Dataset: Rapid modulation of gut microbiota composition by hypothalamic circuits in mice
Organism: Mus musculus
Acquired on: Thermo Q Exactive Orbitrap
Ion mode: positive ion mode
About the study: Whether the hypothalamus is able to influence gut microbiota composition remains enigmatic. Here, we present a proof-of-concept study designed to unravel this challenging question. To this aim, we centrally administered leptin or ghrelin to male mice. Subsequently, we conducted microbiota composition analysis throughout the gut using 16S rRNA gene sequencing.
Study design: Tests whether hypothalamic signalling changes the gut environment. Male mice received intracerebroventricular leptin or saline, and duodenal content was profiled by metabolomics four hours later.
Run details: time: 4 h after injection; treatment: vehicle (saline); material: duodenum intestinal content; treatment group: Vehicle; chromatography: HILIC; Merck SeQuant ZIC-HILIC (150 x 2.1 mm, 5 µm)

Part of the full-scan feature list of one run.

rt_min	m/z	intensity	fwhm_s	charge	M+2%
20.34	84.057	3.4e5	19	-	-
20.34	159.149	2.3e5	16	-	-
20.34	181.988	1.3e5	19	-	-
20.34	83.040	1.1e5	42	-	-
20.34	110.060	8.2e4	22	-	-
20.34	174.160	3.7e4	16	-	-
20.34	209.043	3.5e4	26	-	-
20.39	116.071	1.2e6	26	-	-
20.39	114.033	1.1e5	54	-	-
20.45	102.034	1.5e5	45	-	-
20.50	181.028	6.8e5	48	1	-
20.50	125.986	2.6e5	45	-	-
20.50	186.007	7.5e4	45	-	-
20.50	313.961	6.7e4	29	-	-
20.50	140.002	5.9e4	38	-	-
20.50	375.224	5.6e4	19	-	-
20.50	142.097	4.8e4	42	-	-
20.50	203.009	4.1e4	61	-	-
20.55	104.071	1.4e6	19	-	-
20.55	184.003	2.6e5	48	-	-
20.55	193.974	2.5e5	51	-	-
20.55	118.066	1.6e5	13	-	-
20.55	129.138	1.2e5	22	-	-
20.55	110.060	1.1e5	13	-	-
20.55	139.018	8.2e4	35	-	-
20.55	220.934	6.3e4	48	-	-
20.55	296.970	6.0e4	32	-	-
20.55	207.989	5.9e4	48	-	-
20.55	171.006	5.6e4	35	-	-
20.55	312.942	5.5e4	48	-	-
20.55	200.023	4.3e4	26	-	-
20.55	237.924	3.5e4	54	-	-
20.61	208.039	3.8e5	48	-	-
20.61	186.018	9.8e4	48	-	-
20.61	251.990	6.3e4	51	-	-
20.66	144.982	1.1e6	67	-	-
20.66	79.990	6.2e5	54	-	-
20.66	115.063	4.6e5	366	-	-
20.66	84.057	3.8e5	32	-	-
20.66	225.029	3.2e5	54	-	-
